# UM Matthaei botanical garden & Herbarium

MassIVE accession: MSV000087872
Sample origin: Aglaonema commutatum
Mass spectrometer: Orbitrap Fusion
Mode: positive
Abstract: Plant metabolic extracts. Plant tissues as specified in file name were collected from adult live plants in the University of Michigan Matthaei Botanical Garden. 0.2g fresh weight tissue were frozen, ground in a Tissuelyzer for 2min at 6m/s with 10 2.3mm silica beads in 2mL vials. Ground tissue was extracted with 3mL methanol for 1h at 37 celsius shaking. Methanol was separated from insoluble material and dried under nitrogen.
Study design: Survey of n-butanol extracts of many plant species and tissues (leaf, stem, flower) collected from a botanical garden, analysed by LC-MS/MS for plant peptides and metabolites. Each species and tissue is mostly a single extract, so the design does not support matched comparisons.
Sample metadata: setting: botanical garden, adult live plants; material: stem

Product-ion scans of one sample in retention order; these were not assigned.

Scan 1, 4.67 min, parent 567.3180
BEGIN PEAKS
	164.1069 [100]
	98.0605 [29]
	567.3182 [26]
	337.1804 [7]
	338.8844 [4]
	351.4272 [4]
	233.2254 [3]
END PEAKS

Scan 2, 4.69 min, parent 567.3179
BEGIN PEAKS
	164.1070 [100]
	98.0603 [33]
	567.3202 [30]
	337.1639 [8]
	337.1992 [5]
	416.2727 [4]
	244.8951 [3]
	109.8614 [3]
	93.0351 [3]
END PEAKS

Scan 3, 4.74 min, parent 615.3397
BEGIN PEAKS
	148.1120 [100]
	192.1019 [23]
	615.3393 [15]
	248.1283 [4]
	532.4918 [3]
	545.1292 [3]
	261.0114 [3]
	205.9317 [3]
END PEAKS

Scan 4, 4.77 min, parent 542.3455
BEGIN PEAKS
	542.3460 [100]
	183.1240 [13]
	337.1757 [10]
	337.2108 [10]
	511.6128 [7]
	412.2371 [7]
	149.9702 [5]
	118.9887 [5]
	68.9965 [4]
	77.0199 [4]
	66.9927 [4]
END PEAKS

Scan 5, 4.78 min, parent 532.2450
BEGIN PEAKS
	532.2442 [100]
	58.0659 [57]
	59.0737 [18]
	337.2150 [5]
	278.1170 [4]
	250.1214 [3]
	337.1784 [3]
	146.0597 [3]
	353.1519 [2]
	189.0739 [2]
	91.0045 [2]
	167.0874 [2]
	122.0598 [2]
END PEAKS

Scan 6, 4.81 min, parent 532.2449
BEGIN PEAKS
	532.2441 [100]
	58.0659 [56]
	59.0737 [21]
	146.0598 [4]
	278.1179 [4]
	219.1490 [3]
	60.0815 [3]
	429.2170 [2]
	131.0493 [2]
	180.1019 [2]
	175.0866 [2]
	221.0926 [2]
	249.0860 [1]
	250.1222 [1]
END PEAKS

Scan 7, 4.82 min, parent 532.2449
BEGIN PEAKS
	532.2439 [100]
	58.0659 [54]
	59.0737 [20]
	278.1180 [4]
	146.0603 [4]
	60.0814 [3]
	131.0490 [2]
	249.0867 [2]
	180.1019 [2]
	219.1493 [2]
	429.2179 [2]
	221.0923 [2]
	353.1483 [1]
	250.1225 [1]
	175.0867 [1]
END PEAKS

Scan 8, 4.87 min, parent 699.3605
BEGIN PEAKS
	150.0914 [100]
	537.3055 [37]
	388.2251 [15]
	509.3153 [10]
	289.1559 [8]
	160.0764 [7]
	195.1129 [6]
	86.0971 [6]
	360.2282 [6]
	202.1234 [5]
	85.0295 [4]
	640.3304 [4]
	604.2426 [4]
	114.1419 [4]
END PEAKS

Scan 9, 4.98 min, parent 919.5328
BEGIN PEAKS
	567.3531 [100]
	353.1855 [48]
	539.3607 [12]
	490.2744 [10]
	816.5578 [5]
	367.4182 [5]
	413.3215 [5]
	749.0380 [4]
	344.6864 [4]
	221.2524 [4]
	104.0097 [4]
END PEAKS

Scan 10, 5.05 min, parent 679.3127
BEGIN PEAKS
	679.3118 [100]
	309.1969 [15]
	211.0753 [15]
	620.2408 [10]
	60.0814 [8]
	131.0493 [8]
	545.9452 [7]
	146.0606 [7]
	553.8391 [7]
	229.0456 [6]
	243.1066 [6]
	141.0172 [6]
	221.7989 [6]
END PEAKS

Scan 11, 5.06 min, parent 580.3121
BEGIN PEAKS
	580.3112 [100]
	536.3215 [68]
	314.2477 [22]
	332.2584 [16]
	518.3117 [11]
	128.1069 [5]
	337.2341 [2]
	494.3113 [2]
	187.0605 [1]
	337.1909 [1]
END PEAKS

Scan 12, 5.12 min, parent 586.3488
BEGIN PEAKS
	586.3486 [100]
	427.2585 [22]
	542.3752 [13]
	124.0861 [7]
	69.0834 [5]
END PEAKS

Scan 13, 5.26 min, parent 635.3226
BEGIN PEAKS
	635.3220 [100]
	309.1962 [50]
	225.0910 [22]
	443.2323 [14]
	337.2203 [10]
	337.2563 [8]
	456.2616 [8]
	499.2705 [8]
	131.0492 [7]
	278.1164 [6]
	336.8175 [6]
	146.0606 [6]
	60.0815 [5]
	471.2319 [5]
	59.0737 [5]
	630.5589 [5]
	344.0210 [5]
	621.8502 [5]
	220.9567 [5]
	112.8561 [5]
	71.9966 [5]
	316.6676 [4]
	77.8910 [4]
	53.9259 [4]
END PEAKS

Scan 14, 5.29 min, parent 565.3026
BEGIN PEAKS
	565.2980 [100]
	537.3021 [72]
	223.1080 [21]
	164.0708 [13]
	100.1120 [10]
	205.0721 [8]
	206.0798 [8]
	337.2108 [6]
	163.0611 [4]
	289.1517 [4]
	290.1597 [4]
	337.1744 [3]
	317.1471 [3]
	86.0966 [3]
	427.9349 [3]
	401.4458 [3]
	58.0657 [3]
	60.0815 [2]
	92.9049 [2]
END PEAKS

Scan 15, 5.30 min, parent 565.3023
BEGIN PEAKS
	565.2971 [100]
	537.3038 [60]
	164.0705 [15]
	337.2011 [13]
	100.1126 [11]
	223.1065 [11]
	317.1506 [8]
	164.9105 [5]
	57.9116 [5]
END PEAKS

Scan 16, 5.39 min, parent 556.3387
BEGIN PEAKS
	556.3383 [100]
	397.2485 [17]
	337.2459 [13]
	337.2055 [10]
	512.8339 [6]
	117.9017 [5]
	60.0814 [5]
END PEAKS

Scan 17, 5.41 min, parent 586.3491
BEGIN PEAKS
	586.3488 [100]
	205.1220 [14]
	60.0815 [12]
	86.0969 [11]
	337.2247 [9]
	396.1817 [9]
	427.2592 [8]
	230.1164 [7]
	187.1102 [7]
	233.1172 [6]
	147.0440 [6]
	132.1018 [5]
	164.0712 [5]
	337.2854 [5]
	200.9697 [4]
	337.2614 [4]
END PEAKS

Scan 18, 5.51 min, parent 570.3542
BEGIN PEAKS
	570.3535 [100]
	411.2649 [15]
	175.1107 [13]
	60.0814 [5]
	352.1917 [5]
	337.2254 [4]
	511.2842 [4]
	457.2718 [4]
	207.1497 [3]
	439.2596 [3]
	337.1896 [3]
	148.0757 [3]
	225.0233 [3]
	303.1566 [2]
	225.0590 [2]
	258.1951 [2]
	150.0019 [2]
	99.9091 [2]
	131.0505 [2]
END PEAKS

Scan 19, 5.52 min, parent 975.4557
BEGIN PEAKS
	470.2436 [100]
	278.1173 [34]
	250.1224 [23]
	131.0491 [13]
	134.0601 [4]
END PEAKS

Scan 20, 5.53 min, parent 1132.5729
BEGIN PEAKS
	470.2435 [100]
	278.1172 [35]
	549.3438 [28]
	250.1224 [23]
	131.0490 [15]
	521.3486 [5]
	134.0600 [4]
	260.2143 [3]
	432.1154 [3]
END PEAKS

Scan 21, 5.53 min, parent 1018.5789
BEGIN PEAKS
	470.2435 [100]
	278.1173 [32]
	250.1224 [20]
	131.0491 [11]
	549.3427 [10]
	134.0603 [3]
	521.3469 [2]
END PEAKS

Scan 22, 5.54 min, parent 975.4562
BEGIN PEAKS
	470.2435 [100]
	278.1173 [35]
	250.1224 [22]
	131.0491 [12]
	134.0599 [3]
END PEAKS

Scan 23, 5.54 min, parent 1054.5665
BEGIN PEAKS
	470.2435 [100]
	278.1173 [35]
	549.3430 [31]
	250.1224 [27]
	471.2473 [22]
	131.0491 [17]
	521.3476 [8]
	279.1208 [5]
	134.0600 [4]
END PEAKS

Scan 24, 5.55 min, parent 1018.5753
BEGIN PEAKS
	470.2432 [100]
	278.1172 [25]
	250.1222 [20]
	131.0495 [6]
	549.3433 [5]
	277.8259 [3]
	188.0811 [3]
	108.0287 [3]
	167.0297 [3]
	78.0795 [3]
END PEAKS

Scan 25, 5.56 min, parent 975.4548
BEGIN PEAKS
	470.2432 [100]
	278.1172 [34]
	250.1226 [20]
	131.0490 [11]
	134.0603 [3]
END PEAKS

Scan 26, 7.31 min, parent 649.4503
BEGIN PEAKS
	223.1302 [100]
	177.0883 [84]
	253.1406 [56]
	207.0987 [49]
	193.1201 [33]
	269.1744 [10]
	299.1845 [9]
	369.2240 [9]
	337.3300 [7]
	82.8758 [6]
	337.2961 [6]
	401.4817 [6]
	486.8203 [5]
	349.6558 [5]
	645.6502 [5]
	155.8606 [5]
END PEAKS

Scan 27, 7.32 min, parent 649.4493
BEGIN PEAKS
	177.0882 [100]
	223.1299 [99]
	207.0988 [58]
	253.1405 [54]
	193.1193 [36]
	269.1719 [10]
	299.1828 [8]
	59.0498 [5]
	553.8690 [4]
	478.2875 [4]
	226.9992 [4]
	266.8688 [4]
	165.1232 [4]
END PEAKS

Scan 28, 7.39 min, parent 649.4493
BEGIN PEAKS
	177.0882 [100]
	223.1299 [89]
	207.0988 [54]
	253.1403 [49]
	193.1197 [40]
	131.1067 [6]
	337.3189 [5]
	269.1708 [5]
	337.2861 [5]
	337.3520 [4]
	251.1236 [4]
END PEAKS

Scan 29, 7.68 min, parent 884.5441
BEGIN PEAKS
	884.5426 [100]
	605.2387 [39]
	545.2180 [36]
	606.2460 [33]
	533.2178 [21]
	547.2333 [14]
	534.2249 [10]
	607.2546 [8]
	852.5173 [8]
	562.2566 [7]
	574.2223 [4]
	474.2009 [3]
	517.2211 [3]
	473.1987 [3]
	506.2332 [3]
	546.2223 [3]
	530.2305 [3]
	608.2623 [3]
	548.2377 [2]
	573.2131 [2]
	505.2222 [1]
	824.5152 [1]
	579.2585 [1]
	590.2520 [1]
	500.2192 [1]
	577.2438 [1]
END PEAKS

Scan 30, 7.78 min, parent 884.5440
BEGIN PEAKS
	884.5428 [100]
	605.2388 [37]
	545.2178 [36]
	606.2457 [29]
	533.2177 [18]
	547.2330 [14]
	534.2253 [9]
	852.5169 [8]
	607.2542 [7]
	562.2576 [6]
	574.2203 [4]
	474.2035 [4]
	473.1959 [4]
	517.2220 [4]
	608.2570 [3]
	506.2309 [3]
	530.2322 [3]
	546.2221 [3]
	548.2352 [2]
	573.2136 [2]
	500.2207 [1]
	577.2461 [1]
	579.2600 [1]
END PEAKS

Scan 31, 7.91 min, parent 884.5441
BEGIN PEAKS
	884.5431 [100]
	545.2179 [36]
	605.2387 [36]
	606.2458 [28]
	533.2180 [18]
	547.2333 [12]
	534.2260 [9]
	852.5166 [8]
	562.2565 [7]
	607.2540 [6]
	574.2187 [4]
	517.2250 [3]
	474.2039 [3]
	546.2245 [3]
	473.1961 [3]
	506.2319 [3]
	530.2297 [2]
	608.2560 [2]
	548.2360 [2]
	573.2115 [1]
	519.1990 [1]
	746.9507 [1]
	500.2246 [1]
	579.2597 [1]
	529.2205 [1]
	475.2121 [1]
	505.2230 [1]
END PEAKS

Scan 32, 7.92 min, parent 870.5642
BEGIN PEAKS
	870.5632 [100]
	592.2668 [26]
	591.2602 [12]
	531.2382 [11]
	519.2389 [11]
	593.2740 [8]
	520.2463 [7]
	533.2542 [6]
	548.2781 [5]
	594.2775 [4]
	492.2521 [3]
	838.5366 [3]
	459.2158 [3]
	534.2570 [2]
	460.2257 [2]
	560.2424 [2]
	184.0730 [1]
	532.2506 [1]
	516.2545 [1]
	505.2261 [1]
	503.2451 [1]
	559.2343 [1]
END PEAKS

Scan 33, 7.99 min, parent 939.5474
BEGIN PEAKS
	629.2239 [100]
	556.1951 [94]
	661.2505 [11]
	569.2029 [7]
	587.2183 [4]
	574.2048 [3]
	597.2078 [3]
	647.2346 [2]
END PEAKS

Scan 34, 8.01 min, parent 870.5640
BEGIN PEAKS
	870.5629 [100]
	592.2663 [24]
	591.2599 [11]
	531.2385 [10]
	519.2382 [10]
	520.2458 [7]
	593.2748 [6]
	533.2537 [6]
	548.2775 [5]
	594.2775 [4]
	838.5376 [3]
	459.2154 [3]
	460.2267 [2]
	492.2506 [2]
	534.2580 [2]
	560.2382 [1]
	516.2496 [1]
	532.2437 [1]
	184.0728 [1]
	505.2247 [1]
	559.2338 [1]
END PEAKS

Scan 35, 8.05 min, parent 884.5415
BEGIN PEAKS
	884.5429 [100]
	605.2385 [39]
	545.2178 [34]
	606.2459 [27]
	533.2178 [17]
	547.2340 [11]
	534.2260 [10]
	852.5157 [8]
	562.2568 [6]
	607.2541 [6]
	574.2197 [5]
	473.1957 [3]
	517.2222 [3]
	474.2030 [3]
	506.2318 [3]
	608.2584 [2]
	546.2250 [2]
	530.2321 [2]
	573.2101 [2]
	548.2366 [2]
	475.2104 [1]
	856.5449 [1]
	500.2208 [1]
END PEAKS

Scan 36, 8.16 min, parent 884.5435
BEGIN PEAKS
	884.5433 [100]
	605.2391 [38]
	545.2181 [35]
	606.2458 [29]
	533.2177 [18]
	547.2330 [12]
	534.2261 [9]
	852.5157 [8]
	562.2562 [7]
	607.2541 [7]
	574.2210 [4]
	517.2198 [4]
	474.2029 [3]
	546.2211 [3]
	506.2323 [3]
	608.2598 [3]
	473.1960 [3]
	548.2374 [2]
	530.2286 [2]
	573.2128 [2]
	500.2212 [1]
	475.2177 [1]
	579.2582 [1]
	590.2531 [1]
END PEAKS

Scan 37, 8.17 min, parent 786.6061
BEGIN PEAKS
	184.0733 [100]
	628.4780 [22]
	474.3787 [19]
	750.5867 [18]
	768.6005 [8]
	786.6037 [5]
	732.5832 [5]
	236.1490 [4]
	512.3583 [4]
	456.3701 [4]
	668.5106 [4]
	86.0969 [3]
END PEAKS

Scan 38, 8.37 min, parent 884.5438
BEGIN PEAKS
	884.5434 [100]
	605.2388 [38]
	545.2182 [36]
	606.2461 [27]
	533.2177 [18]
	547.2336 [13]
	534.2258 [9]
	562.2579 [7]
	852.5146 [7]
	607.2508 [5]
	574.2219 [4]
	474.2045 [3]
	517.2237 [3]
	608.2580 [3]
	473.1956 [3]
	548.2388 [3]
	546.2245 [3]
	530.2327 [3]
	506.2289 [2]
	573.2115 [2]
	590.2510 [1]
	500.2202 [1]
	606.3458 [1]
	856.5399 [1]
	579.2576 [1]
END PEAKS

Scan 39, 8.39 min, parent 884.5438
BEGIN PEAKS
	884.5430 [100]
	605.2390 [36]
	545.2179 [36]
	606.2457 [29]
	533.2186 [18]
	547.2345 [12]
	534.2252 [9]
	562.2575 [7]
	607.2558 [7]
	852.5189 [6]
	574.2200 [4]
	474.2040 [4]
	517.2239 [3]
	473.1959 [3]
	530.2317 [3]
	608.2568 [3]
	546.2211 [2]
	548.2368 [2]
	506.2305 [2]
	500.2200 [1]
	573.2150 [1]
	856.5422 [1]
	533.1408 [1]
	502.2357 [1]
	577.2407 [1]
	579.2614 [1]
	590.2512 [1]
END PEAKS

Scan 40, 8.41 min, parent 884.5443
BEGIN PEAKS
	884.5435 [100]
	605.2390 [36]
	545.2179 [36]
	606.2462 [31]
	533.2178 [17]
	547.2344 [14]
	534.2256 [10]
	607.2537 [7]
	852.5209 [7]
	562.2573 [6]
	608.2570 [4]
	574.2197 [4]
	474.2051 [4]
	517.2218 [3]
	548.2389 [3]
	530.2339 [3]
	473.1968 [3]
	546.2254 [3]
	506.2297 [2]
	573.2134 [2]
	529.2230 [1]
	533.1400 [1]
	590.2503 [1]
	475.2123 [1]
	549.2427 [1]
	856.5449 [1]
END PEAKS

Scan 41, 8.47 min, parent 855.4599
BEGIN PEAKS
	599.2191 [100]
	855.4570 [99]
	577.2347 [86]
	282.9796 [28]
	595.2465 [21]
	300.9900 [21]
	313.2744 [14]
	617.2321 [12]
	317.1779 [10]
	335.2575 [10]
	264.9695 [7]
	341.0222 [6]
	379.3066 [6]
	683.4517 [5]
	83.0754 [5]
	105.9226 [4]
END PEAKS
